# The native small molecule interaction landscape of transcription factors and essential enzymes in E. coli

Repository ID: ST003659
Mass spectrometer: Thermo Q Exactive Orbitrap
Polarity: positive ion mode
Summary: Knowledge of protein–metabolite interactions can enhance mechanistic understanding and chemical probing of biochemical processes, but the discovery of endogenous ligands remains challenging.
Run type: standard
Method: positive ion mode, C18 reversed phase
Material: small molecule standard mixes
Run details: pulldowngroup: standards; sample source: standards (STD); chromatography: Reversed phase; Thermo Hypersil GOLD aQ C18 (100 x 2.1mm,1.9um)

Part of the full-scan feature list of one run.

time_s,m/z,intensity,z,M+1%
128,254.074,2.8e4,-,-
128,260.878,2.5e4,-,-
129,244.867,1.3e5,-,-
129,256.841,6.7e4,-,-
129,255.232,4.3e4,-,-
129,179.060,4.0e4,-,-
129,542.754,3.6e4,-,-
129,199.943,3.6e4,-,-
129,180.843,3.3e4,-,-
129,362.908,2.7e4,-,-
129,236.457,2.5e4,-,-
129,367.822,2.5e4,-,-
130,246.902,1.1e5,-,-
130,263.901,7.0e4,-,-
130,188.877,3.6e4,-,-
130,242.073,3.3e4,-,-
130,151.035,3.2e4,-,-
130,350.819,3.0e4,-,-
130,252.848,2.9e4,-,-
130,213.185,2.4e4,-,-
131,250.924,5.2e4,-,-
131,210.936,5.2e4,-,-
131,277.918,4.9e4,-,-
131,247.863,4.1e4,-,-
131,234.899,4.1e4,-,-
131,402.829,3.6e4,-,-
131,265.967,3.4e4,-,-
131,380.829,3.2e4,-,-
131,204.889,2.7e4,-,-
131,386.820,2.7e4,-,-
131,205.012,2.3e4,-,-
132,250.894,9.7e4,-,-
132,327.127,8.7e4,-,-
132,341.879,5.7e4,-,-
132,312.997,5.4e4,-,-
132,267.938,4.8e4,-,-
132,210.129,4.4e4,-,-
132,342.916,3.4e4,-,-
132,401.821,3.2e4,-,-
132,204.016,2.8e4,-,-
132,421.833,2.1e4,-,-
132,338.896,2.0e4,-,-
132,220.051,1.8e4,-,-
134,298.910,6.5e4,-,-
134,200.851,2.5e4,-,-
134,354.858,2.2e4,-,-
135,374.822,2.7e4,-,-
135,195.960,2.5e4,-,-
135,294.884,2.4e4,-,-
135,306.884,2.2e4,-,-
135,424.803,2.0e4,-,-
136,502.753,1.9e4,-,-
136,173.022,1.9e4,-,-
137,408.825,5.0e4,-,-
137,306.906,3.2e4,-,-
137,435.812,2.8e4,-,-
137,225.886,2.5e4,-,-
138,422.840,2.8e4,-,-
138,345.336,2.1e4,-,-
138,306.842,2.1e4,-,-
138,259.026,2.0e4,-,-
139,466.255,2.0e5,1,26
139,270.181,1.8e5,-,-
139,460.153,1.5e5,1,21
139,246.149,1.4e5,1,15
139,508.265,1.4e5,1,27
139,198.854,7.6e4,-,-
139,253.155,5.7e4,-,-
139,327.201,5.3e4,-,-
139,263.175,4.5e4,-,-
139,249.042,4.5e4,-,-
139,344.227,4.0e4,-,-
139,389.206,3.7e4,-,-
139,292.908,3.2e4,-,-
139,233.631,2.8e4,-,-
139,226.923,2.5e4,-,-
139,366.835,2.4e4,-,-
139,326.872,2.4e4,-,-
139,399.347,2.2e4,-,-
139,193.016,2.2e4,-,-
140,230.580,1.8e5,2,31
140,291.170,6.0e4,-,-
140,224.626,5.8e4,-,-
140,189.977,3.7e4,-,-
140,362.839,3.7e4,-,-
140,257.540,3.4e4,-,-
140,372.187,2.8e4,-,-
140,368.860,2.8e4,-,-
140,185.042,2.7e4,-,-
140,223.117,2.5e4,-,-
140,178.034,2.2e4,-,-
140,368.902,2.0e4,-,-
140,186.935,1.9e4,-,-
141,295.928,1.3e5,1,14
141,268.904,1.3e5,-,-
141,476.198,3.5e4,-,-
141,413.266,3.3e4,-,-
141,320.921,3.0e4,-,-
141,250.992,2.6e4,-,-
141,153.034,2.3e4,-,-
141,378.814,2.3e4,-,-
142,448.244,2.1e5,1,23
142,231.634,1.7e5,2,25
142,335.175,1.4e5,1,24
142,233.011,6.6e4,-,-
142,391.064,3.4e4,-,-
143,264.913,6.6e4,-,-
143,266.959,5.5e4,-,-
143,319.201,4.6e4,-,-
143,208.631,3.4e4,-,-
143,439.880,3.3e4,-,-
143,249.004,2.6e4,-,-
143,252.893,2.4e4,-,-
144,469.244,4.1e4,-,-
144,346.912,3.0e4,-,-
144,491.209,2.9e4,-,-
144,297.902,2.1e4,-,-
144,257.888,2.0e4,-,-
144,204.889,2.0e4,-,-
144,171.033,1.8e4,-,-
145,394.189,1.7e5,-,-
145,252.958,1.6e5,-,-
145,364.834,1.6e5,-,-
145,314.855,1.5e5,-,-
145,217.032,1.4e5,-,-
145,316.920,7.4e4,-,-
145,310.915,7.0e4,-,-
145,282.950,6.3e4,-,-
145,425.864,4.3e4,-,-
145,274.909,3.7e4,-,-
145,425.207,3.5e4,-,-
145,211.907,3.1e4,-,-
145,288.925,2.9e4,-,-
145,448.202,2.8e4,-,-
145,369.209,2.6e4,-,-
145,205.012,2.4e4,-,-
145,250.934,2.4e4,-,-
145,252.980,2.0e4,-,-
146,643.258,2.7e5,1,43
146,380.172,1.0e5,-,-
146,192.979,9.7e4,-,-
146,260.918,9.1e4,-,-
146,222.899,8.3e4,-,-
146,473.093,6.4e4,-,-
146,236.833,5.6e4,-,-
146,323.915,4.9e4,-,-
146,165.051,4.8e4,-,-
146,345.874,4.5e4,-,-
146,575.307,3.4e4,-,-
146,246.990,3.1e4,-,-
146,433.152,3.0e4,-,-
146,467.875,2.5e4,-,-
146,284.875,2.0e4,-,-
147,296.899,2.9e5,-,-
147,285.160,1.3e5,1,17
147,194.904,4.6e4,-,-
147,329.177,4.1e4,-,-
147,294.903,3.8e4,-,-
147,383.188,3.6e4,-,-
147,439.185,2.8e4,-,-
147,350.910,2.6e4,-,-
147,348.803,2.4e4,-,-
147,477.083,2.4e4,-,-
147,231.040,2.3e4,-,-
147,424.803,2.1e4,-,-
148,411.191,2.5e5,1,24
148,268.934,1.7e5,-,-
148,393.181,1.6e5,-,-
148,340.259,1.3e5,-,-
148,171.102,1.2e5,-,-
148,179.030,9.2e4,-,-
148,388.254,5.5e4,-,-
148,153.091,5.0e4,-,-
148,278.928,5.0e4,-,-
148,371.227,4.7e4,-,-
148,234.021,3.2e4,-,-
148,228.946,3.0e4,-,-
148,158.958,2.9e4,-,-
148,261.006,2.9e4,-,-
148,312.860,2.4e4,-,-
148,362.241,2.4e4,-,-
148,368.859,2.2e4,-,-
148,312.941,2.1e4,-,-
148,323.923,2.0e4,-,-
148,176.965,2.0e4,-,-
148,229.449,1.9e4,-,-
149,294.920,2.9e5,-,-
149,464.239,1.9e5,1,26
149,286.870,1.6e5,-,-
149,266.102,1.1e5,-,-
149,274.852,9.7e4,-,-
149,271.027,5.3e4,-,-
149,328.900,4.9e4,-,-
149,320.021,3.4e4,-,-
149,391.825,2.3e4,-,-
149,263.094,1.8e4,-,-
149,324.914,1.6e4,-,-
150,416.213,5.2e4,-,-
150,286.879,2.6e4,-,-
150,326.892,2.3e4,-,-
